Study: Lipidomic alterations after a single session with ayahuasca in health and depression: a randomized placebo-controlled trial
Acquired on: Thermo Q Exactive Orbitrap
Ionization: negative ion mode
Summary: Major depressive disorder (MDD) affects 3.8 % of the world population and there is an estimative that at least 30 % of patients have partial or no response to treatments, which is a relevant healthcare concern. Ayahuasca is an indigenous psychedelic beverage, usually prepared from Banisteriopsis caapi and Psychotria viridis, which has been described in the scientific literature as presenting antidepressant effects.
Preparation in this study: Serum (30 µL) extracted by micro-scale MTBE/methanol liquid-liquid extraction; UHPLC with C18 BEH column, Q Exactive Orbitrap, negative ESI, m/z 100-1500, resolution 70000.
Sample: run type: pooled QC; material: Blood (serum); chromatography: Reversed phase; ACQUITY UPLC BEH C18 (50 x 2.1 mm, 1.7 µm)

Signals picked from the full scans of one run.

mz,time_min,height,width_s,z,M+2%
457.998,4.93,8.0e4,18,-,-
378.985,4.93,7.6e4,30,-,-
141.026,4.93,7.3e4,21,-,-
445.243,4.94,7.7e4,12,-,-
249.150,4.94,7.3e4,34,-,-
541.323,4.95,6.6e4,23,-,-
146.972,4.97,1.4e5,95,-,-
131.061,4.97,8.0e4,26,-,-
217.090,4.98,1.1e5,6,-,-
125.043,4.98,8.2e4,111,-,-
230.028,4.98,6.5e4,33,-,-
141.011,4.99,2.4e5,15,-,-
256.958,4.99,7.3e4,8,-,-
255.124,5.01,8.0e4,19,-,-
624.236,5.01,7.4e4,45,-,-
415.197,5.01,7.2e4,5,-,-
298.247,5.01,7.0e4,7,-,-
140.974,5.03,1.2e5,15,-,-
137.061,5.04,7.0e4,12,-,-
375.293,5.06,9.2e4,36,-,-
301.166,5.06,7.4e4,19,-,-
192.139,5.08,6.7e4,10,-,-
616.326,5.09,8.1e4,9,-,-
136.863,5.09,7.9e4,10,-,-
127.997,5.09,7.6e4,27,-,-
216.915,5.09,7.1e4,4,-,-
249.150,5.09,7.0e4,12,-,-
552.331,5.10,1.2e5,13,-,-
172.106,5.10,8.6e4,34,-,-
357.192,5.11,8.9e4,56,-,-
356.977,5.11,7.5e4,21,-,-
147.013,5.11,6.5e4,84,-,-
169.123,5.11,6.4e4,24,-,-
433.955,5.13,8.6e4,14,-,-
213.016,5.13,6.4e4,7,-,-
578.346,5.14,2.0e5,7,1,-
418.913,5.15,8.3e4,33,-,-
253.144,5.15,6.7e4,51,-,-
122.025,5.15,6.5e4,15,-,-
369.301,5.16,6.7e4,23,-,-
415.197,5.18,9.0e4,7,-,-
361.187,5.18,6.8e4,20,-,-
316.925,5.18,6.8e4,4,-,-
520.282,5.19,1.2e5,13,-,-
219.999,5.19,8.6e4,8,-,-
113.025,5.19,6.9e4,15,-,-
267.233,5.20,1.6e5,35,-,-
216.989,5.20,1.1e5,8,-,-
183.033,5.20,7.7e4,4,-,-
423.384,5.20,7.7e4,6,-,-
141.061,5.21,1.4e5,46,-,-
146.960,5.21,1.3e5,20,-,-
372.865,5.21,1.1e5,4,-,-
295.264,5.21,8.3e4,11,-,-
428.915,5.21,6.5e4,5,-,-
141.011,5.22,2.9e5,21,-,-
465.273,5.22,1.3e5,63,-,-
490.873,5.22,8.4e4,42,-,-
149.009,5.22,7.7e4,6,-,-
365.246,5.24,2.9e5,6,1,53
375.275,5.24,1.5e5,6,-,-
215.165,5.24,7.9e4,17,-,-
255.124,5.24,6.5e4,5,-,-
541.324,5.25,1.3e5,7,-,-
614.984,5.25,1.2e5,39,-,-
465.280,5.25,1.1e5,7,-,-
567.225,5.25,9.6e4,19,-,-
216.985,5.25,8.3e4,12,-,-
216.917,5.26,1.5e5,48,-,-
139.023,5.26,8.2e4,38,-,-
229.108,5.26,8.0e4,60,-,-
194.928,5.26,7.6e4,53,-,-
387.203,5.26,7.1e4,31,-,-
222.976,5.26,6.6e4,6,-,-
206.980,5.26,6.5e4,9,-,-
371.170,5.27,7.1e4,14,-,-
457.998,5.29,7.8e4,17,-,-
217.017,5.30,1.3e5,5,-,-
418.967,5.30,9.1e4,6,-,-
161.046,5.30,6.6e4,30,-,-
465.335,5.31,7.1e4,5,-,-
283.192,5.31,6.7e4,41,-,-
123.056,5.32,6.6e4,13,-,-
391.316,5.32,6.5e4,5,-,-
197.963,5.34,1.6e5,61,-,-
172.106,5.34,6.5e4,12,-,-
141.063,5.35,1.1e5,10,-,-
345.155,5.35,8.7e4,21,-,-
433.955,5.35,6.9e4,11,-,-
469.311,5.36,6.5e4,13,-,-
127.077,5.37,7.1e4,6,-,-
116.080,5.37,6.7e4,8,-,-
188.011,5.38,7.1e4,7,-,-
213.015,5.38,6.6e4,7,-,-
131.061,5.40,7.4e4,4,-,-
171.066,5.40,6.9e4,21,-,-
301.077,5.40,6.5e4,7,-,-
132.868,5.41,2.7e5,72,-,-
442.980,5.41,1.3e5,16,-,-
141.024,5.41,1.1e5,116,-,-
251.148,5.41,8.6e4,73,-,-
431.229,5.41,7.3e4,17,-,-
520.281,5.42,2.9e5,6,-,-
390.314,5.42,2.9e5,5,-,-
513.302,5.42,1.7e5,7,-,-
407.265,5.42,9.8e4,42,-,-
445.266,5.42,9.0e4,5,-,-
275.150,5.42,8.7e4,4,-,-
415.234,5.42,8.6e4,29,-,-
116.929,5.42,6.9e4,5,-,-
459.260,5.42,6.5e4,7,-,-
618.298,5.43,2.6e5,6,-,-
317.161,5.43,1.3e5,10,-,-
187.134,5.43,1.0e5,29,-,-
331.176,5.43,9.9e4,30,-,-
215.165,5.43,8.3e4,14,-,-
255.124,5.43,8.2e4,30,-,-
100.934,5.43,7.7e4,8,-,-
250.981,5.45,3.9e5,367,-,-
389.492,5.45,2.1e5,7,-,-
351.221,5.45,1.5e5,10,-,-
134.865,5.45,1.5e5,45,-,-
445.257,5.45,1.2e5,4,-,-
139.007,5.45,1.2e5,5,-,-
318.037,5.45,1.1e5,8,-,-
593.278,5.45,1.1e5,6,-,-
301.166,5.45,9.5e4,17,-,-
217.108,5.45,9.2e4,18,-,-
372.275,5.45,9.2e4,4,-,-
165.041,5.45,7.4e4,31,-,-
616.325,5.45,7.3e4,10,-,-
327.145,5.45,6.9e4,6,-,-
115.921,5.46,3.3e5,10,-,-
312.172,5.46,2.0e5,12,-,-
591.280,5.46,1.9e5,5,-,-
392.265,5.46,1.9e5,6,-,-
389.085,5.46,1.8e5,4,-,-
282.971,5.46,1.3e5,10,-,-
125.900,5.46,1.3e5,10,-,-
202.997,5.46,1.1e5,5,-,-
515.300,5.46,1.1e5,5,-,-
313.239,5.46,1.0e5,16,-,-
381.337,5.46,1.0e5,46,-,-
173.045,5.46,9.9e4,92,-,-
401.218,5.46,9.9e4,26,-,-
257.103,5.46,9.4e4,124,-,-
357.192,5.46,8.3e4,64,-,-
156.952,5.46,7.0e4,4,-,-
405.213,5.46,7.0e4,6,-,-
149.009,5.46,6.5e4,17,-,-
141.023,5.47,2.9e5,263,-,-
127.040,5.47,1.2e5,66,-,-
510.329,5.47,1.2e5,6,-,-
285.207,5.47,8.5e4,25,-,-
259.155,5.47,7.9e4,106,-,-
169.017,5.47,7.6e4,18,-,-
413.221,5.47,7.3e4,36,-,-
200.945,5.48,1.7e5,19,-,-
619.300,5.48,1.2e5,8,-,-
470.261,5.48,1.2e5,33,-,-
225.113,5.48,9.5e4,80,-,-
176.981,5.48,9.4e4,130,-,-
327.254,5.48,8.9e4,32,-,-
189.007,5.48,8.7e4,20,-,-
403.197,5.48,7.2e4,18,-,-
201.150,5.48,6.7e4,5,-,-
136.863,5.50,9.0e4,21,-,-
259.119,5.50,8.3e4,23,-,-
141.011,5.51,2.5e5,10,-,-
117.056,5.51,8.6e4,32,-,-
286.951,5.51,6.9e4,40,-,-
369.301,5.52,8.6e4,64,-,-
424.856,5.52,7.8e4,21,-,-
418.913,5.52,7.4e4,13,-,-
283.192,5.52,6.9e4,7,-,-
211.931,5.52,6.5e4,30,-,-
165.041,5.53,8.1e4,10,-,-
227.092,5.53,7.2e4,4,-,-
206.980,5.54,9.2e4,16,-,-
356.977,5.54,7.6e4,50,-,-
442.866,5.54,7.5e4,18,-,-
255.961,5.54,7.4e4,27,-,-
223.798,5.54,6.5e4,7,-,-
146.960,5.56,1.1e5,7,-,-
154.944,5.56,7.0e4,24,-,-
216.987,5.58,1.3e5,13,-,-
660.349,5.58,1.1e5,7,-,-
157.051,5.59,1.1e5,15,-,-
188.972,5.59,6.8e4,35,-,-
217.087,5.61,1.4e5,31,-,-
564.331,5.61,8.1e4,5,-,-
389.182,5.61,6.5e4,18,-,-
236.953,5.63,1.2e5,70,-,-
387.203,5.64,1.0e5,32,-,-
129.019,5.64,7.0e4,10,-,-
161.045,5.64,6.8e4,17,-,-
298.247,5.66,6.8e4,7,-,-
141.011,5.67,2.4e5,9,-,-
146.960,5.67,1.3e5,19,-,-
433.955,5.67,7.9e4,12,-,-
